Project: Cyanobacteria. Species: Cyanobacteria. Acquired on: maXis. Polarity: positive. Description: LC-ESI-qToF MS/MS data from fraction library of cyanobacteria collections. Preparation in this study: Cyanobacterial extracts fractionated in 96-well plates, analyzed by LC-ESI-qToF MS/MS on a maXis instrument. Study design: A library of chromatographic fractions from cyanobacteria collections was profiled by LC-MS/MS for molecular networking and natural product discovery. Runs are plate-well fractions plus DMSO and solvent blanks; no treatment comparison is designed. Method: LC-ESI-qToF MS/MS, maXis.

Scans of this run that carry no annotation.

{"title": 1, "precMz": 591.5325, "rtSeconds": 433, "mass": [315.161,316.168,317.166,318.154,321.178,333.172,364.835,377.232,378.242,452.327], "height": [100.00,11.01,10.72,6.90,9.25,22.31,7.34,9.69,7.05,12.04]}

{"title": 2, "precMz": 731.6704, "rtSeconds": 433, "mass": [306.144,321.176,363.251,375.254,377.228,378.234,436.268,457.160,535.273,710.442], "height": [5.86,11.16,5.52,7.84,100.00,25.98,5.08,7.29,5.19,5.30]}

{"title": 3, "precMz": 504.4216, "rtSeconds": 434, "mass": [112.033,298.116,299.122,300.113,360.193,377.209,397.007,477.472,496.401,502.262], "height": [11.91,100.00,15.88,32.69,13.55,12.14,13.08,12.14,14.47,14.71]}

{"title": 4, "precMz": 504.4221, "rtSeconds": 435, "mass": [221.114,298.117,299.122,300.115,301.117,308.272,486.269,488.278,502.267,502.364], "height": [3.96,100.00,16.00,23.14,4.07,3.68,6.38,4.13,4.56,4.34]}

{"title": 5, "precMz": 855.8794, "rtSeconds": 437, "mass": [201.879,269.986,353.160,438.295,439.317,440.319,441.320,467.255,504.285,573.050], "height": [7.75,7.07,6.54,18.42,100.00,21.50,9.88,8.14,7.48,6.68]}

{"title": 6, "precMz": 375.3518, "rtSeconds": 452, "mass": [142.078,171.120,182.926,216.020,229.079,248.156,263.130,286.228,346.037,361.046], "height": [88.14,98.29,100.00,86.43,86.43,89.79,89.79,91.50,88.14,88.14]}

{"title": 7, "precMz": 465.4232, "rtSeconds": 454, "mass": [149.131,285.136,334.173,352.159,353.167,365.266,366.242,409.235,462.307,463.291], "height": [32.46,40.75,34.34,44.52,58.11,60.75,33.20,100.00,36.98,34.34]}

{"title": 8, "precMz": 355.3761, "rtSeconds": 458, "mass": [113.095,114.094,142.153,196.184,212.199,212.219,228.065,289.947,318.288,336.301], "height": [47.75,46.85,91.89,56.76,74.77,49.55,57.66,46.85,61.26,100.00]}

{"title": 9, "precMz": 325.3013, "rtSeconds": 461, "mass": [165.051,197.061,237.150,245.118,249.145,253.071,261.251,287.041,307.261,323.251], "height": [24.28,22.85,25.23,23.81,24.28,22.85,27.62,25.23,29.04,100.00]}

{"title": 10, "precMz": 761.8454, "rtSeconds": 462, "mass": [221.176,226.952,262.175,374.301,391.242,392.247,392.312,393.314,394.316,481.281], "height": [7.84,6.23,20.45,13.50,36.94,8.08,100.00,28.22,7.52,6.06]}

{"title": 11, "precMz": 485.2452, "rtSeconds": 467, "mass": [117.070,159.001,238.119,278.814,290.964,294.117,375.043,425.295,426.228,482.255], "height": [90.78,92.66,81.48,81.48,100.00,94.45,79.65,83.36,83.36,87.03]}

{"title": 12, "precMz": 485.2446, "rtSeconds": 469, "mass": [201.788,257.842,288.922,347.197,370.168,441.318,482.282,483.274,483.290,483.302], "height": [27.75,33.50,29.83,43.46,29.30,30.88,54.97,28.26,43.46,100.00]}

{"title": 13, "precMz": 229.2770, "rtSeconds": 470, "mass": [103.074,111.081,123.125,132.108,137.091,145.122,155.108,173.152,175.151,193.162], "height": [89.88,77.24,92.43,64.57,73.45,65.84,63.29,67.12,64.57,100.00]}

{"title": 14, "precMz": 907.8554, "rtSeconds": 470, "mass": [297.103,352.163,353.163,354.170,408.227,409.234,465.197,465.294,466.298,536.306], "height": [15.89,20.67,13.67,14.62,19.87,23.21,9.86,100.00,27.98,10.65]}

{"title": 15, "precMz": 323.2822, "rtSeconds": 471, "mass": [105.069,163.111,167.065,190.108,199.123,209.186,249.110,263.124,267.160,267.188], "height": [74.63,65.66,65.66,79.11,77.64,65.66,68.67,76.11,100.00,67.14]}

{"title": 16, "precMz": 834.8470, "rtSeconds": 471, "mass": [250.174,262.175,263.177,271.129,374.305,392.313,393.182,393.312,463.310,465.298], "height": [11.46,46.73,11.57,6.88,14.73,100.00,8.18,13.32,8.40,8.29]}

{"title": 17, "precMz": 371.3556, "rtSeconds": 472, "mass": [173.957,202.153,274.178,277.168,305.204,317.169,329.209,335.300,369.240,369.294], "height": [70.12,68.82,100.00,72.68,68.82,73.98,67.52,85.69,75.28,79.18]}

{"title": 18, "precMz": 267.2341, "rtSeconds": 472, "mass": [117.091,131.103,149.137,173.915,193.085,194.091,200.203,211.204,229.215,247.226], "height": [5.38,5.29,5.68,7.28,4.98,4.89,5.48,29.10,100.00,20.84]}

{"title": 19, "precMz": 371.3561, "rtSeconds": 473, "mass": [141.958,194.156,273.179,274.188,277.122,291.124,292.259,326.192,328.168,369.237], "height": [35.42,33.51,100.00,42.58,32.07,32.07,44.01,38.75,32.07,75.14]}

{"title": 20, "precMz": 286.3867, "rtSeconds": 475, "mass": [129.067,129.087,170.098,189.090,199.858,220.923,240.012,258.862,267.158,268.297], "height": [51.48,42.58,50.50,46.54,52.49,43.59,43.59,43.59,100.00,43.59]}

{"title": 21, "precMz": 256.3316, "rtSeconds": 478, "mass": [107.083,109.132,144.135,198.920,203.076,219.167,227.132,238.146,239.193,239.248], "height": [86.40,86.40,86.40,84.70,89.83,84.70,98.31,100.00,88.14,83.01]}

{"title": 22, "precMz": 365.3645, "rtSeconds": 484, "mass": [135.074,233.186,234.159,234.187,235.126,235.159,275.158,276.160,345.241,363.248], "height": [20.27,100.00,89.00,24.23,15.87,17.19,68.08,19.17,31.50,57.50]}

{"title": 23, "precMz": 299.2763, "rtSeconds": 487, "mass": [70.960,139.107,155.143,191.118,199.173,238.232,239.220,245.149,256.226,257.143], "height": [52.54,55.59,47.49,53.57,48.50,100.00,52.54,57.61,75.80,49.53]}

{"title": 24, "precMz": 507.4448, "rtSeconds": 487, "mass": [135.115,163.142,167.139,171.175,219.206,237.220,255.228,473.424,491.451,505.296], "height": [17.17,16.86,17.17,16.26,42.46,100.00,45.49,38.85,16.26,22.29]}

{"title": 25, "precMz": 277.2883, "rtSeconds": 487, "mass": [150.049,151.061,152.066,166.084,167.896,183.913,194.107,195.915,229.122,256.161], "height": [17.30,100.00,15.21,78.32,8.75,10.27,9.89,8.75,9.31,9.70]}

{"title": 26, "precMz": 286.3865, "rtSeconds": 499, "mass": [125.098,131.090,157.098,162.129,173.131,175.040,182.109,205.188,243.230,244.233], "height": [16.61,16.95,18.65,16.61,18.65,21.71,16.95,16.28,100.00,59.70]}

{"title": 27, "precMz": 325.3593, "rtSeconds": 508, "mass": [142.085,250.154,259.219,265.259,267.159,281.176,284.732,287.195,299.188,323.253], "height": [60.43,56.25,52.06,54.16,56.25,100.00,52.06,83.32,81.23,57.27]}

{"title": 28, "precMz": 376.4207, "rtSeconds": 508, "mass": [133.094,157.100,162.053,171.081,184.881,203.091,233.198,262.127,293.197,335.158], "height": [57.75,64.78,70.43,69.05,57.75,60.58,67.61,100.00,71.82,59.19]}

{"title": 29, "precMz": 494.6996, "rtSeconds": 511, "mass": [133.105,148.978,226.950,244.134,285.139,288.913,363.122,371.154,389.995,400.684], "height": [55.40,56.63,67.44,61.42,60.23,100.00,68.66,59.01,55.40,60.23]}

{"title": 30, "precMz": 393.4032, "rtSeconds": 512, "mass": [177.123,195.134,222.154,251.158,263.159,291.192,325.207,375.286,376.284,391.273], "height": [100.00,47.38,32.14,23.56,56.42,41.89,39.27,53.80,26.18,19.04]}

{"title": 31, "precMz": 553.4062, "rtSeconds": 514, "mass": [121.103,166.072,169.017,303.193,312.760,365.282,437.257,505.246,506.299,533.399], "height": [59.67,45.39,48.75,47.06,47.06,49.58,45.39,100.00,47.06,47.06]}

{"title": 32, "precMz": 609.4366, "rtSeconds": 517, "mass": [224.112,368.879,485.223,496.279,531.232,532.238,550.253,551.259,591.271,606.406], "height": [70.34,71.42,78.01,80.23,59.35,62.64,100.00,82.45,91.19,62.64]}

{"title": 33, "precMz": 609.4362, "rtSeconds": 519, "mass": [140.069,173.063,226.950,257.042,303.143,437.180,465.279,507.258,577.208,592.262], "height": [50.99,54.07,100.00,58.15,57.12,53.05,75.47,57.12,66.30,55.06]}

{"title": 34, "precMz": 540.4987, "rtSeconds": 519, "mass": [295.102,388.672,412.276,475.344,488.799,499.234,507.249,510.185,530.372,538.257], "height": [67.67,72.07,82.38,70.62,66.17,63.26,64.71,70.62,79.43,100.00]}

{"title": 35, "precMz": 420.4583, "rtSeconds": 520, "mass": [164.102,178.118,249.204,264.189,275.162,278.206,279.215,290.207,402.329,418.302], "height": [35.14,33.90,69.45,42.26,41.84,100.00,32.22,84.93,41.42,33.48]}

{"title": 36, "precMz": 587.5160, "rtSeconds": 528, "mass": [109.103,226.946,275.145,305.170,306.173,308.223,420.198,451.823,511.290,585.359], "height": [29.69,34.90,30.21,100.00,28.12,27.07,27.07,29.16,30.21,27.07]}

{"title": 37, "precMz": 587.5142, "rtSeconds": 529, "mass": [226.950,305.171,306.177,311.144,401.237,546.729,584.368,584.887,585.380,585.731], "height": [21.41,100.00,42.82,21.80,21.02,22.19,27.25,21.02,29.97,20.23]}

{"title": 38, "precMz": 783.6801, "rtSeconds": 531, "mass": [226.946,363.141,373.154,415.169,469.253,525.286,597.345,615.315,655.357,766.461], "height": [73.87,72.96,63.04,85.60,67.57,72.96,64.85,67.57,100.00,64.85]}

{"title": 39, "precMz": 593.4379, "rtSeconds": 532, "mass": [446.207,460.224,461.234,493.263,505.222,533.255,534.256,561.241,564.236,590.381], "height": [19.58,57.92,25.14,21.96,29.10,100.00,57.15,32.01,19.58,25.14]}

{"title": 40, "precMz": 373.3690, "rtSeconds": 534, "mass": [91.054,145.097,146.039,158.190,198.056,204.987,264.727,268.259,303.146,311.161], "height": [100.00,73.21,75.04,92.90,69.66,69.66,76.81,82.14,80.37,78.59]}

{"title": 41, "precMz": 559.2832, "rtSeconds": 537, "mass": [144.985,159.082,233.128,288.921,356.904,422.158,424.899,456.365,516.899,553.850], "height": [38.72,37.92,38.72,100.00,57.26,40.33,79.05,41.13,41.93,38.72]}

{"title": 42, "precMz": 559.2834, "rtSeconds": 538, "mass": [180.046,224.109,247.072,274.151,288.919,356.891,379.384,424.896,490.215,556.854], "height": [36.57,35.36,31.69,34.75,100.00,33.54,34.14,37.80,32.93,32.93]}

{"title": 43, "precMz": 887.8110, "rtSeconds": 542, "mass": [531.232,549.246,559.231,560.232,591.256,592.257,608.261,609.267,610.271,611.268], "height": [18.61,52.74,22.89,14.55,66.90,24.92,30.54,100.00,51.78,13.38]}

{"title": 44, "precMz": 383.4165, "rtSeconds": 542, "mass": [107.970,214.090,281.880,295.194,296.193,313.200,326.163,331.213,343.239,343.272], "height": [12.30,12.76,12.76,53.82,12.30,100.00,12.30,27.84,12.30,13.45]}

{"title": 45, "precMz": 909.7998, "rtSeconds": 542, "mass": [537.222,538.224,539.219,555.238,556.238,581.216,583.212,631.246,632.251,633.255], "height": [24.88,15.89,14.98,33.17,17.51,36.86,14.75,100.00,35.72,16.35]}

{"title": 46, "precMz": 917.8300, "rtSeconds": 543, "mass": [479.235,551.263,552.269,553.271,608.255,639.278,640.286,830.567,831.562,832.569], "height": [10.07,100.00,80.95,23.22,9.94,29.54,14.22,24.17,19.19,11.27]}

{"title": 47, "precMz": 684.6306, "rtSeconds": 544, "mass": [164.072,233.147,295.178,410.352,441.386,457.325,557.935,573.413,641.404,647.532], "height": [93.39,85.06,88.36,86.71,86.71,98.35,95.04,100.00,91.67,86.71]}

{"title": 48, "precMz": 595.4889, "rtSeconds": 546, "mass": [220.100,295.199,408.231,421.241,522.297,523.307,533.262,536.302,567.288,593.278], "height": [19.05,47.48,23.16,28.15,21.69,23.45,29.60,20.81,33.12,100.00]}

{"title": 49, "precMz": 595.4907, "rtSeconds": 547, "mass": [295.193,301.208,310.292,331.209,522.304,523.294,534.259,551.433,567.299,593.274], "height": [16.31,19.34,10.58,9.98,14.65,11.03,11.33,13.75,12.84,100.00]}

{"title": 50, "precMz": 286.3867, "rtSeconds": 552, "mass": [181.122,187.082,213.121,214.204,218.911,220.933,241.780,257.159,284.294,284.333], "height": [18.37,17.76,17.13,18.37,16.82,25.86,18.69,19.00,100.00,27.71]}

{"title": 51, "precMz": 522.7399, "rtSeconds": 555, "mass": [137.060,166.972,194.038,314.844,328.223,332.191,332.710,467.328,478.333,514.851], "height": [100.00,92.87,94.69,82.14,82.14,94.69,92.87,96.46,89.33,89.33]}

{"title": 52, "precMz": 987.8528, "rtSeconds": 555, "mass": [226.950,258.159,381.119,423.238,466.360,490.295,546.268,694.385,931.899,943.014], "height": [72.58,72.58,61.63,60.25,60.25,63.00,100.00,61.63,68.48,71.24]}

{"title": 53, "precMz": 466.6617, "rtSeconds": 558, "mass": [216.040,228.197,294.185,303.866,398.157,413.840,432.292,435.918,447.307,447.833], "height": [52.68,55.90,46.22,47.32,48.38,54.84,100.00,47.32,46.22,48.38]}

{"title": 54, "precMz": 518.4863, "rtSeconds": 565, "mass": [121.108,190.063,221.071,276.085,421.329,451.203,495.313,500.332,501.402,515.350], "height": [34.09,34.67,50.57,100.00,43.75,38.06,56.23,37.49,48.29,40.92]}

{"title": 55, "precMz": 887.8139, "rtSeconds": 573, "mass": [531.244,548.245,549.251,550.255,591.260,592.260,608.261,609.269,610.274,611.277], "height": [13.11,14.63,37.22,15.44,70.63,26.22,37.84,100.00,42.58,19.47]}

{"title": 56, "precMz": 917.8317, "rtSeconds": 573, "mass": [495.569,551.267,552.271,553.279,639.284,640.289,641.280,790.000,830.571,831.581], "height": [13.44,100.00,86.80,18.24,42.82,13.06,16.32,13.44,12.48,15.94]}

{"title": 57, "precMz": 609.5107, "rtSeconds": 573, "mass": [158.962,226.959,250.053,252.024,421.232,451.223,522.297,564.291,581.309,582.322], "height": [75.00,56.01,54.02,51.01,51.01,51.01,87.01,54.99,100.00,54.02]}

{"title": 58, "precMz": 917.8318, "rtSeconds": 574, "mass": [226.950,451.196,494.559,551.263,552.268,553.268,579.252,607.248,639.278,830.565], "height": [23.79,14.61,19.84,100.00,81.26,24.72,24.16,14.05,20.60,36.88]}

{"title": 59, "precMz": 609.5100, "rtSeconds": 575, "mass": [226.951,292.896,421.241,434.527,476.252,508.274,522.301,535.304,581.311,582.311], "height": [44.14,42.66,83.84,42.66,91.22,55.91,49.28,55.15,100.00,56.62]}

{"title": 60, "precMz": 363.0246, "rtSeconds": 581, "mass": [135.045,149.021,158.961,226.949,248.118,287.340,360.229,360.312,361.189,361.230], "height": [8.69,13.29,100.00,95.90,9.93,8.69,21.81,14.89,10.46,14.00]}
